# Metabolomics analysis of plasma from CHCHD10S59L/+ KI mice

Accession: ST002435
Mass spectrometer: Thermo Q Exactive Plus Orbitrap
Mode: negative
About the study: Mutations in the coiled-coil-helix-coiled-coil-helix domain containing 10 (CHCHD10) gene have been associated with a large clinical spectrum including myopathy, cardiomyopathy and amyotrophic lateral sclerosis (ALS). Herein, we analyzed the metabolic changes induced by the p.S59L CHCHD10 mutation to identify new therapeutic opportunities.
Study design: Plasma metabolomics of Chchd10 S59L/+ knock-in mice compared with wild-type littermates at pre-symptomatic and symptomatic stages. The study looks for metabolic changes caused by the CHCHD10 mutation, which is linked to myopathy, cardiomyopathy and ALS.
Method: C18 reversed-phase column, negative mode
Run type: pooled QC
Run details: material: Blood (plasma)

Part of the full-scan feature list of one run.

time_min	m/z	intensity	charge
13.96	712.442	2.4e5	-
13.98	370.146	3.0e5	-
13.98	61.987	4.3e5	-
13.98	313.165	1.9e5	-
13.98	417.341	1.8e5	-
13.99	786.236	1.1e6	1
13.99	253.217	1.0e6	1
13.99	241.217	7.4e5	-
13.99	854.223	5.3e5	-
13.99	110.975	4.0e5	-
13.99	327.164	3.2e5	-
13.99	650.869	2.9e5	-
13.99	401.310	2.4e5	-
13.99	375.276	2.1e5	-
13.99	309.205	1.8e5	-
13.99	365.247	1.7e5	-
13.99	288.937	1.7e5	-
13.99	100.925	9.6e5	-
13.99	256.156	3.2e5	-
13.99	279.128	2.7e5	-
13.99	380.190	2.7e5	-
13.99	549.402	2.5e5	-
13.99	171.946	2.4e5	-
13.99	339.148	2.1e5	-
13.99	429.195	1.9e5	-
13.99	351.149	1.8e5	-
13.99	712.231	1.1e6	-
13.99	89.023	9.4e5	-
13.99	100.932	7.0e5	-
13.99	535.387	5.5e5	-
13.99	133.922	4.8e5	-
13.99	97.930	4.7e5	-
13.99	848.206	3.9e5	1
13.99	489.363	3.5e5	-
13.99	224.129	3.2e5	-
13.99	327.128	3.2e5	-
13.99	101.923	2.7e5	-
13.99	307.159	2.7e5	-
13.99	440.889	2.4e5	-
13.99	655.208	2.2e5	-
13.99	301.218	2.2e5	-
13.99	441.254	1.6e5	-
13.99	134.921	1.5e5	-
14.00	780.219	6.1e5	1
14.00	309.175	5.5e5	-
14.00	159.946	2.1e5	-
14.00	149.027	1.9e5	-
14.00	855.226	1.7e5	-
14.00	806.218	1.6e5	-
14.00	312.173	8.8e5	-
14.00	391.289	6.7e5	-
14.00	145.923	4.6e5	-
14.00	738.144	3.6e5	-
14.01	134.894	4.7e5	-
14.01	512.269	2.9e5	-
14.01	118.932	2.2e5	-
14.01	142.928	2.1e5	-
14.01	323.190	1.8e5	-
14.01	111.019	1.7e5	-
14.02	713.234	3.5e5	-
14.02	662.215	2.3e5	-
14.02	215.009	1.8e5	-
14.02	513.975	3.1e5	1
14.02	585.273	3.1e5	-
14.02	690.399	2.6e5	-
14.02	574.241	2.4e5	-
14.02	401.291	2.2e5	-
14.02	732.409	1.9e5	-
14.02	722.191	1.9e5	-
14.02	134.864	1.9e5	-
14.02	343.995	1.7e5	-
14.02	407.249	1.6e5	-
14.03	485.396	3.7e5	1
14.03	571.343	4.1e5	-
14.03	640.231	2.6e5	-
14.03	417.262	2.3e5	-
14.03	665.424	6.7e5	-
14.03	654.203	4.0e5	-
14.03	572.244	3.6e5	1
14.03	299.260	3.2e5	-
14.03	614.210	2.6e5	-
14.04	622.335	1.9e5	-
14.04	555.351	4.2e5	-
14.05	737.142	8.7e5	-
14.05	668.219	3.6e5	-
14.05	628.265	2.0e5	-
14.05	375.185	1.6e5	-
14.06	514.589	2.3e5	-
14.07	217.952	2.1e5	-
14.07	646.246	1.7e5	-
14.08	370.146	3.3e5	-
14.09	241.217	2.9e5	-
14.09	593.366	1.6e5	-
14.09	428.151	1.6e5	-
14.09	736.207	1.6e5	-
14.09	341.143	6.8e5	1
14.10	285.208	5.8e5	1
14.10	118.926	4.7e5	-
14.10	118.932	1.6e5	-
14.11	299.920	1.6e5	-
